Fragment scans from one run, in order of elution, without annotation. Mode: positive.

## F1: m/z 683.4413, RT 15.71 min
{"mz_array": [679.480,632.340,602.481,567.877,564.865,563.569,464.706,420.878,413.253,407.290,405.265,391.874,340.353,277.051,275.004,243.945,185.073,158.954], "intensity_array": [780,800,760,940,880,860,840,780,940,900,1000,800,800,840,1000,900,920,920]}

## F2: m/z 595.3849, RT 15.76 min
{"mz_array": [595.384,593.258,575.401,548.607,523.517,495.309,446.966,389.734,388.850,353.761,350.269,344.382,323.150,320.251,271.146,252.873,226.950,173.079], "intensity_array": [1000,32,32,35,37,31,31,37,32,35,37,34,33,32,33,37,40,55]}

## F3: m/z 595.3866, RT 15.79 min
{"mz_array": [595.381,592.458,591.869,558.333,512.763,508.984,492.846,446.357,347.170,332.183,301.985,290.906,288.325,251.966,246.108,226.951,174.094,94.064], "intensity_array": [1000,31,24,26,24,24,25,25,25,24,23,24,27,27,25,24,27,24]}

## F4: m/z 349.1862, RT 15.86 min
{"mz_array": [349.184,347.228,347.170,333.247,325.258,324.304,320.234,319.772,319.213,307.227,306.052,283.694,155.104,125.054], "intensity_array": [1000,46,85,87,57,74,90,57,61,59,67,79,59,62]}

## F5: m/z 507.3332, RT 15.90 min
{"mz_array": [507.327,451.285,437.228,426.335,421.232,420.111,414.772,393.073,306.891,304.983,297.968,287.146,243.118,242.013,226.951,176.984,171.066,155.185], "intensity_array": [1000,35,39,43,63,40,40,34,33,34,41,34,43,40,36,34,36,43]}

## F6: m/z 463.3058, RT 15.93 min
{"mz_array": [463.300,461.327,423.028,389.816,381.386,377.195,362.836,359.258,339.172,337.160,327.958,325.034,280.740,264.100,243.120,200.101,171.058,156.072], "intensity_array": [1000,30,40,41,35,61,37,32,35,38,34,36,40,40,50,33,32,43]}

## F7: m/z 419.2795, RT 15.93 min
{"mz_array": [419.276,396.093,395.101,389.745,377.088,365.380,344.020,343.987,331.007,294.153,283.009,261.984,219.123,209.953,186.068,142.059,122.102,98.877], "intensity_array": [1000,50,133,63,114,53,52,56,50,61,48,51,49,47,51,56,48,49]}

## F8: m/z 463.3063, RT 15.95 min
{"mz_array": [463.303,435.917,435.377,431.263,417.219,405.228,397.227,394.091,377.194,337.159,265.182,246.238,243.123,201.122,189.072,139.963,127.033,112.071], "intensity_array": [1000,50,40,44,42,50,40,44,65,93,47,46,54,50,52,45,47,55]}

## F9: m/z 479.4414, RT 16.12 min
{"mz_array": [479.439,477.321,476.781,462.434,461.430,435.765,425.953,423.328,422.350,421.356,341.902,337.281,322.321,299.283,225.143,162.947,117.075,115.059], "intensity_array": [766,88,83,327,1000,87,81,83,148,150,81,83,90,92,283,94,87,98]}

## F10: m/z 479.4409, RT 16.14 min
{"mz_array": [479.441,463.432,462.425,461.426,422.371,421.347,387.240,382.344,322.327,255.739,235.903,226.132,222.012,208.051,125.111,114.976,99.025,97.021], "intensity_array": [1000,101,318,366,86,243,94,83,97,114,81,86,108,88,94,79,94,92]}

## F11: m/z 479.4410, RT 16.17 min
{"mz_array": [479.438,477.332,463.440,462.425,461.422,451.370,434.311,424.381,422.366,421.354,412.873,321.331,315.967,241.783,225.137,125.109,103.038,92.890], "intensity_array": [1000,79,100,267,612,79,84,77,175,109,86,195,91,84,122,81,81,84]}

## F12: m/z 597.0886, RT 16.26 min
{"mz_array": [597.086,595.543,595.437,595.382,595.331,589.972,582.440,568.746,563.361,551.936,481.834,456.190,453.185,402.317,339.282,323.107,165.123,158.969], "intensity_array": [1000,67,50,75,77,95,75,109,95,85,83,81,101,91,71,79,77,71]}

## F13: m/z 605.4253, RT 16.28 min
{"mz_array": [605.419,603.346,588.021,560.118,510.956,467.301,421.201,414.192,402.948,401.934,349.279,349.171,265.947,260.137,200.955,173.076,122.071,109.111], "intensity_array": [1000,103,95,101,99,85,85,89,85,111,83,77,79,83,126,99,128,99]}

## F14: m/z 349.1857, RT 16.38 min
{"mz_array": [349.184,347.259,346.829,314.225,311.209,309.246,304.278,293.222,292.238,233.050,205.961,194.930,184.073], "intensity_array": [1000,60,89,113,60,63,62,96,87,67,63,68,62]}

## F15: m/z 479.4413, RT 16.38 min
{"mz_array": [479.438,477.314,477.276,466.214,463.440,462.431,461.426,459.414,436.916,425.370,422.368,421.365,405.366,225.140,205.909,179.068,169.070,125.106], "intensity_array": [1000,71,76,83,162,107,412,93,68,71,170,160,66,175,69,66,79,94]}

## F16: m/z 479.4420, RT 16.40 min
{"mz_array": [479.437,462.436,461.429,460.195,444.231,423.375,422.362,360.240,321.330,316.200,274.275,246.092,229.089,226.142,225.135,210.946,179.084,125.108], "intensity_array": [1000,221,617,105,94,184,163,101,148,90,86,124,99,201,221,133,90,287]}

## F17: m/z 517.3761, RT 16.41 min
{"mz_array": [515.448,515.356,497.296,495.593,491.022,449.401,423.008,420.886,353.259,326.961,300.164,280.914,175.955,173.142,158.992,134.041], "intensity_array": [1000,387,387,398,430,602,419,387,398,592,408,462,430,527,408,592]}

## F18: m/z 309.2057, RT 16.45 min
{"mz_array": [309.203,307.261,307.201,307.146,306.149,305.168,301.922,284.297,221.152,184.878,182.088,181.058,159.831,149.021,142.166,111.036,81.988,59.901], "intensity_array": [1000,38,40,48,40,51,42,43,41,39,53,56,46,79,40,47,39,63]}

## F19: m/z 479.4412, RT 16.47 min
{"mz_array": [479.437,477.324,462.427,461.431,423.370,421.361,373.356,365.213,330.063,322.328,321.325,321.146,226.956,226.143,225.134,153.087,126.111,125.109], "intensity_array": [1000,106,402,146,103,79,86,88,76,114,81,88,76,83,242,81,93,73]}

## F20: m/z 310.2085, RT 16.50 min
{"mz_array": [310.208,308.224,308.172,293.215,291.232,270.033,249.179,175.035,140.027,130.037,121.025,111.116,107.973,57.049,46.019], "intensity_array": [1000,658,750,645,513,698,552,579,487,552,592,552,552,474,855]}

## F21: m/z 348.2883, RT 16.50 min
{"mz_array": [346.295,329.373,311.139,310.216,309.203,291.364,259.954,237.832,224.987,147.118,77.021], "intensity_array": [615,1000,631,708,877,538,969,600,646,769,708]}

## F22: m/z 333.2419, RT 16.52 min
{"mz_array": [333.238,331.210,331.171,315.217,305.303,295.168,277.171,270.809,265.957,222.872,215.182,213.108,191.105,166.988,137.896], "intensity_array": [1000,64,51,47,54,51,60,46,55,57,51,51,62,33,46]}

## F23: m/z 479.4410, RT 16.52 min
{"mz_array": [479.438,477.428,477.329,463.431,462.424,461.427,440.150,423.372,421.362,227.949,226.956,225.136,218.094,207.133,183.865,176.944,131.090,125.109], "intensity_array": [1000,91,222,156,135,609,91,149,220,93,89,240,107,91,91,91,127,211]}

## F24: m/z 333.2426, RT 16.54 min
{"mz_array": [333.239,331.250,331.219,317.933,312.080,301.790,301.219,272.258,254.975,254.775,233.089,223.062,206.143,169.982,162.101,155.079,145.071,131.859], "intensity_array": [1000,30,26,23,23,29,50,24,28,25,24,30,25,22,29,31,24,32]}

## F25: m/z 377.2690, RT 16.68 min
{"mz_array": [377.266,375.251,360.191,358.246,357.236,343.928,343.223,336.812,332.174,306.922,282.233,235.135,226.943,207.207,182.222,177.994,134.069,125.143], "intensity_array": [1000,199,24,27,82,24,52,30,25,27,25,23,25,24,23,23,28,24]}

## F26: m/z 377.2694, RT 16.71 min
{"mz_array": [377.266,375.738,375.250,375.019,374.261,374.216,359.246,358.242,357.238,343.225,309.205,305.002,295.241,281.718,200.163,176.211,132.062,123.081], "intensity_array": [1000,6,275,7,5,6,11,36,116,9,6,5,7,5,5,7,5,5]}

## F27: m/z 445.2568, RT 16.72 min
{"mz_array": [443.332,443.223,399.257,379.272,378.268,377.370,377.264,376.263,375.250,373.409,357.245,351.812,309.207,261.094,227.135,169.925,156.963,56.922], "intensity_array": [99,66,62,99,309,102,1000,127,326,87,103,61,61,66,63,59,76,70]}

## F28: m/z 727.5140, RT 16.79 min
{"mz_array": [727.517,725.469,725.224,713.411,564.504,376.254,375.814,375.408,375.250,372.107,358.243,358.212,357.242,328.918,322.313,265.140,208.263,180.108], "intensity_array": [49,46,40,34,36,348,46,39,1000,36,98,44,281,34,34,35,34,42]}

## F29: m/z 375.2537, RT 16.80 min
{"mz_array": [375.250,358.244,357.695,357.241,356.683,354.322,343.180,341.743,335.171,321.050,305.162,303.966,272.830,258.711,238.911,237.197,160.945,95.117], "intensity_array": [1000,82,13,275,10,10,10,10,10,10,14,9,10,9,9,9,10,10]}

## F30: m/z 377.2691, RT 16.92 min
{"mz_array": [377.266,375.311,375.248,374.307,367.007,359.247,357.237,345.317,335.243,334.234,295.242,259.072,254.153,252.768,202.085,186.144,157.110,114.075], "intensity_array": [1000,39,110,24,24,35,44,23,24,25,57,23,23,24,28,25,27,22]}

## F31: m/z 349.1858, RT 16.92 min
{"mz_array": [349.183,347.324,279.964,269.856,262.134,251.138,243.193,230.788,159.012,130.955], "intensity_array": [1000,61,54,60,65,70,82,89,71,54]}

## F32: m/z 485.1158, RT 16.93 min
{"mz_array": [485.112,483.307,482.791,482.407,469.778,466.277,453.219,443.282,441.292,438.106,426.383,377.262,375.254,358.768,316.246,271.146,227.129,129.987], "intensity_array": [1000,80,93,73,80,73,80,108,127,90,101,78,99,99,78,69,75,71]}

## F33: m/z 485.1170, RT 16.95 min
{"mz_array": [485.112,483.345,483.295,482.358,482.293,481.821,441.296,415.226,370.289,358.342,333.660,293.188,282.210,229.041,207.099,129.988,109.103], "intensity_array": [1000,68,41,65,71,84,68,87,60,58,90,58,57,58,76,68,60]}

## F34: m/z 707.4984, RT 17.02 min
{"mz_array": [707.492,705.023,699.075,669.633,662.457,662.359,645.634,599.575,565.514,564.512,563.499,520.445,454.298,451.739,402.734,329.262,319.092,137.143], "intensity_array": [1000,49,52,63,58,45,44,72,45,79,340,72,49,48,44,48,48,44]}

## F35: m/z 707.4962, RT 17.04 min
{"mz_array": [707.489,705.537,704.561,684.139,565.499,564.502,563.500,502.814,475.672,449.329,441.291,393.199,296.914,294.208,252.873,226.948,174.023,111.078], "intensity_array": [1000,61,43,45,62,119,268,43,42,48,42,46,46,45,44,47,46,45]}

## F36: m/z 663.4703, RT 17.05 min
{"mz_array": [663.462,629.580,618.958,608.859,503.136,468.171,456.837,450.782,374.310,307.306,294.170,226.950,204.176,158.967], "intensity_array": [1000,96,82,70,74,72,80,80,70,90,70,80,68,88]}

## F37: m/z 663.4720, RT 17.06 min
{"mz_array": [663.463,661.946,646.613,619.418,608.245,530.792,467.662,408.269,374.294,352.825,337.276,292.146,233.171,221.146,219.144,151.145,120.002,73.950], "intensity_array": [1000,50,46,53,56,45,42,43,42,45,41,42,41,47,46,44,47,47]}

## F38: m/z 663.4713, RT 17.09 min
{"mz_array": [663.465,661.544,661.439,620.981,600.739,525.368,469.805,454.831,423.406,390.120,377.274,374.299,373.345,335.667,314.285,312.794,221.976,158.970], "intensity_array": [1000,30,49,31,32,36,36,29,29,31,29,44,31,38,33,31,31,31]}

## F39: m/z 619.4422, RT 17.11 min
{"mz_array": [619.440,617.364,617.311,584.960,583.426,571.193,535.236,503.070,481.291,444.978,388.192,321.889,226.950,173.079,172.822,111.114], "intensity_array": [1000,41,43,38,53,38,44,38,38,40,44,50,37,43,61,42]}

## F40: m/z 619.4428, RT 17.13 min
{"mz_array": [619.439,617.461,615.482,605.602,592.261,554.998,551.146,482.289,481.300,477.797,432.782,379.000,320.868,313.270,302.202,265.964,226.948,181.117], "intensity_array": [1000,32,21,22,20,26,26,23,23,25,23,22,20,20,19,21,23,21]}

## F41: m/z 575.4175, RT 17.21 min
{"mz_array": [575.410,573.807,567.171,555.247,553.236,530.297,514.968,514.340,507.000,484.122,481.253,468.916,462.525,402.033,399.169,337.035,158.967,155.091], "intensity_array": [1000,17,23,15,15,16,21,14,15,16,16,18,22,18,15,19,21,18]}

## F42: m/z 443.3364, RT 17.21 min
{"mz_array": [443.331,441.296,440.359,410.308,409.308,408.259,398.370,367.174,364.973,309.998,291.836,286.172,272.712,265.957,260.140,233.074,210.126,134.974], "intensity_array": [1000,166,76,76,100,96,108,92,90,86,106,76,86,92,84,90,92,88]}

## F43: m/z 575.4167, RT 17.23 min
{"mz_array": [575.411,573.497,573.354,571.155,560.842,560.465,552.282,550.030,549.796,516.921,494.304,483.561,369.784,365.023,324.145,208.947,156.141,115.938], "intensity_array": [1000,12,13,12,13,12,17,13,14,14,15,14,17,13,14,13,14,17]}

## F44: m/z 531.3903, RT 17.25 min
{"mz_array": [531.385,497.309,467.307,467.047,454.033,450.195,420.866,352.182,333.278,331.181,325.017,311.251,288.098,271.271,264.735,255.923,247.978,177.105], "intensity_array": [1000,14,12,12,12,14,12,14,13,12,12,11,13,12,11,15,13,12]}

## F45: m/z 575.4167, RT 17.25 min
{"mz_array": [575.412,573.398,565.409,549.605,539.250,460.801,442.872,429.430,417.947,389.427,368.262,337.141,312.960,269.955,265.951,232.971,221.108,155.098], "intensity_array": [1000,32,33,37,32,31,37,32,40,33,38,30,38,34,38,36,39,38]}

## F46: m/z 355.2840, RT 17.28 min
{"mz_array": [355.280,353.258,353.173,341.202,335.298,315.153,302.877,264.240,215.211,173.897,167.990,158.964,123.921], "intensity_array": [1000,84,104,93,84,69,69,69,73,78,78,67,67]}

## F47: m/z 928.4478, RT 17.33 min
{"mz_array": [928.440,816.961,768.903,681.029,625.278,597.358,540.900,512.172,453.189,361.730,352.238,320.857,270.966,233.968,229.047,226.951,158.962,152.055], "intensity_array": [1000,59,72,65,64,72,61,61,88,65,70,57,57,93,65,141,65,62]}

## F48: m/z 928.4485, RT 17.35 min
{"mz_array": [928.441,925.635,839.644,792.839,749.500,648.299,483.329,481.306,455.272,436.990,431.044,347.247,332.744,265.966,242.936,226.950,129.047,120.990], "intensity_array": [1000,117,93,65,72,147,70,68,74,79,103,68,63,65,63,130,93,95]}

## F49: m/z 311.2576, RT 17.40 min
{"mz_array": [311.254,309.198,309.127,307.006,299.072,289.011,272.952,272.791,236.162,235.163,199.002,159.112,152.856,139.989,97.972,93.065,82.042], "intensity_array": [1000,120,139,67,52,57,57,69,53,60,63,56,62,70,67,60,49]}

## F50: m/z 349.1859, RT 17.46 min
{"mz_array": [349.182,347.210,347.172,340.982,338.344,333.296,333.002,329.329,313.273,300.926,295.113,271.864,244.082,212.121,179.137,151.104,118.160], "intensity_array": [1000,34,39,48,36,34,46,35,31,57,30,59,30,42,34,31,44]}

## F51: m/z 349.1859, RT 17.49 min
{"mz_array": [349.181,347.269,347.179,347.157,336.910,334.322,331.243,313.889,282.069,273.857,232.060,218.173,197.883,194.102,156.861,145.935,123.045,90.894], "intensity_array": [1000,54,39,28,25,24,32,25,23,33,32,24,28,25,29,27,28,26]}

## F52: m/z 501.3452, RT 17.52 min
{"mz_array": [501.341,466.420,437.199,410.015,388.250,387.243,365.206,362.925,320.772,303.109,269.200,231.815,227.952,226.949,214.091,213.096,133.080,100.854], "intensity_array": [1000,80,82,80,76,90,98,80,86,76,96,84,86,178,86,90,104,108]}

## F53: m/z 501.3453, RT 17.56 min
{"mz_array": [501.339,499.338,498.815,449.355,446.079,445.319,445.268,437.249,436.945,388.843,379.194,362.925,296.860,283.248,269.109,226.949,201.939,199.238], "intensity_array": [1000,81,84,65,68,79,77,77,77,61,86,74,65,81,79,207,82,67]}

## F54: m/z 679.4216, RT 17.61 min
{"mz_array": [679.416,677.449,677.414,675.872,661.728,657.776,642.917,608.261,559.674,537.452,515.005,486.653,431.926,269.135,268.071,226.948,200.949,139.140], "intensity_array": [1000,103,93,41,40,45,42,47,51,69,40,44,47,44,40,62,40,39]}

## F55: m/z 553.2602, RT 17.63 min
{"mz_array": [553.254,551.352,550.450,547.335,531.866,489.321,483.881,447.206,432.923,428.726,420.199,419.189,405.148,403.344,352.893,333.195,302.150,117.090], "intensity_array": [1000,76,61,56,66,87,77,65,74,68,56,78,60,56,56,63,68,56]}

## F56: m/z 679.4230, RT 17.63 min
{"mz_array": [679.418,677.429,676.674,676.230,642.922,615.314,585.533,541.882,471.934,410.841,252.863,227.955,226.948,217.107,153.144,149.107,146.111,137.133], "intensity_array": [1000,183,90,135,107,84,93,84,82,84,91,91,82,84,90,109,130,90]}

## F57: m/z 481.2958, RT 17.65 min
{"mz_array": [481.291,479.438,461.425,460.870,445.789,437.145,423.365,421.364,379.205,356.223,355.220,321.324,317.880,266.003,232.224,227.160,225.142,149.134], "intensity_array": [1000,176,80,25,26,30,26,34,25,63,127,37,30,26,28,35,52,31]}

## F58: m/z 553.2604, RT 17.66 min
{"mz_array": [551.492,548.341,546.691,531.012,519.327,518.325,483.225,463.446,419.187,395.088,386.260,385.185,371.205,302.912,285.122,216.924,158.964,65.072], "intensity_array": [279,331,272,346,331,360,265,294,1000,265,412,265,279,257,551,279,323,323]}

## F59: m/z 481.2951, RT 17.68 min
{"mz_array": [481.292,479.437,479.295,478.207,475.408,462.439,461.428,426.396,421.359,356.225,355.222,349.785,334.395,322.331,321.316,277.877,256.985,108.049], "intensity_array": [1000,273,30,23,24,33,60,20,21,30,90,22,22,29,35,23,20,22]}

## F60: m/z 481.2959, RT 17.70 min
{"mz_array": [481.292,479.437,479.271,463.428,462.427,461.424,458.864,445.285,427.857,421.367,382.744,357.243,356.229,355.225,353.278,321.328,287.049,217.107], "intensity_array": [1000,338,41,37,51,62,44,40,46,41,41,36,44,147,35,71,38,40]}

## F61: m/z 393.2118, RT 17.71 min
{"mz_array": [391.266,391.191,375.301,292.806,266.029,222.139,211.151,175.074,171.009,167.060,160.108,158.960,132.090,70.945], "intensity_array": [649,667,614,930,1000,684,649,842,684,860,754,632,737,667]}

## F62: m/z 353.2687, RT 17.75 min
{"mz_array": [353.265,351.188,343.892,339.302,337.302,313.206,312.284,305.241,296.154,295.158,266.259,265.250,263.079,257.761,181.849,133.068,107.087,92.058], "intensity_array": [1000,199,57,53,66,56,51,55,47,52,47,57,62,49,61,90,83,60]}

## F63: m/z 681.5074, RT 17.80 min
{"mz_array": [667.469,643.010,538.499,353.267,329.244,328.092,327.222,326.800,326.212,325.210,308.207,297.182,282.146,250.917,250.170,219.784,217.106,158.992], "intensity_array": [56,56,116,52,60,57,164,57,371,1000,66,50,58,52,52,52,50,50]}

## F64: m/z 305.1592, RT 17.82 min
{"mz_array": [305.157,303.229,302.917,297.752,291.228,285.210,276.733,266.185,250.268,226.075,219.103,216.770,211.936,193.125,185.127,161.132,150.025,79.973], "intensity_array": [1000,311,30,18,17,17,14,17,15,15,13,16,31,20,18,14,17,16]}

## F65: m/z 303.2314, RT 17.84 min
{"mz_array": [303.229,301.143,292.933,291.701,275.140,263.926,262.828,254.122,232.009,201.945,199.829,196.877,193.842,175.895,165.195,119.084,107.969,106.062], "intensity_array": [1000,258,68,47,58,62,61,48,42,76,47,46,53,43,58,64,46,64]}

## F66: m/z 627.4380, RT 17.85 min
{"mz_array": [627.433,625.657,607.510,571.474,403.324,352.262,345.163,343.235,340.356,326.215,325.210,311.290,274.978,273.071,239.166,173.073,165.129,139.152], "intensity_array": [457,67,57,73,56,56,88,55,173,148,1000,106,56,73,60,57,64,66]}

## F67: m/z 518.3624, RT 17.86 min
{"mz_array": [518.368,516.364,515.457,515.355,481.272,379.289,239.148,227.181,217.104,203.179,183.121,143.100,140.032,139.888,123.116,105.068,69.926,63.080], "intensity_array": [152,287,67,171,94,69,69,77,119,89,99,72,1000,66,66,75,83,72]}

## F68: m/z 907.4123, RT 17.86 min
{"mz_array": [907.405,631.243,627.427,615.228,613.234,608.254,483.287,431.285,411.148,325.247,325.215,311.083,299.147,282.146,217.104,189.132,181.085,154.052], "intensity_array": [1000,124,108,130,143,143,100,94,102,92,212,102,118,177,134,116,118,102]}

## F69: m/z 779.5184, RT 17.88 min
{"mz_array": [779.509,775.529,717.485,715.359,713.439,668.380,643.440,515.127,474.317,473.319,406.195,350.169,326.233,324.153,310.118,209.152,158.962,158.087], "intensity_array": [1000,71,88,71,71,88,71,96,81,71,75,96,75,73,77,82,90,107]}

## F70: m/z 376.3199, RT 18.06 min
{"mz_array": [376.316,374.373,374.288,339.292,334.166,329.186,321.182,307.247,293.219,279.186,238.170,211.800,211.157,196.166,183.115,148.127,125.138,121.102], "intensity_array": [1000,223,264,223,223,218,228,198,228,203,213,269,310,239,264,254,284,193]}

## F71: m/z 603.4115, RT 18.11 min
{"mz_array": [603.409,494.016,456.338,439.152,401.928,397.099,390.138,374.256,366.328,337.140,300.971,298.239,265.960,249.110,247.126,205.135,173.078,158.960], "intensity_array": [1000,94,81,87,74,98,78,96,78,79,89,74,79,102,76,79,225,96]}

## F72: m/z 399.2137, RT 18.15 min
{"mz_array": [399.209,397.313,379.302,351.402,335.138,333.158,313.200,312.854,308.861,300.174,300.138,286.358,283.261,259.085,150.098,130.157], "intensity_array": [1000,72,69,57,56,56,80,64,67,65,53,72,80,64,62,70]}

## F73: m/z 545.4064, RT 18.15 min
{"mz_array": [545.400,543.496,543.454,543.208,542.828,542.406,513.348,479.369,479.278,432.165,427.223,417.293,399.211,343.125,304.900,302.919,235.178,233.272], "intensity_array": [1000,68,99,69,65,70,62,96,60,65,66,66,70,65,68,96,69,70]}

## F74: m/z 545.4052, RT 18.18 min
{"mz_array": [545.400,543.503,543.162,541.841,529.359,528.370,527.926,479.217,457.297,442.484,411.225,341.306,321.150,302.908,272.969,208.002,173.078,135.117], "intensity_array": [1000,79,83,71,67,67,88,71,96,79,74,79,65,105,67,96,96,76]}

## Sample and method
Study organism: Microbial and fungal isolates from lichen
Acquired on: maXis
Study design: Microbial isolates (bacteria, fungi, cyanobacteria) were cultured from a Peltigera hymenina lichen on different agar media and extracted for LC-MS/MS. The data were co-networked with lichen scrape spectra to assign molecules to producer microbes.
Material: agar culture extract
Data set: Lichen isolates
MassIVE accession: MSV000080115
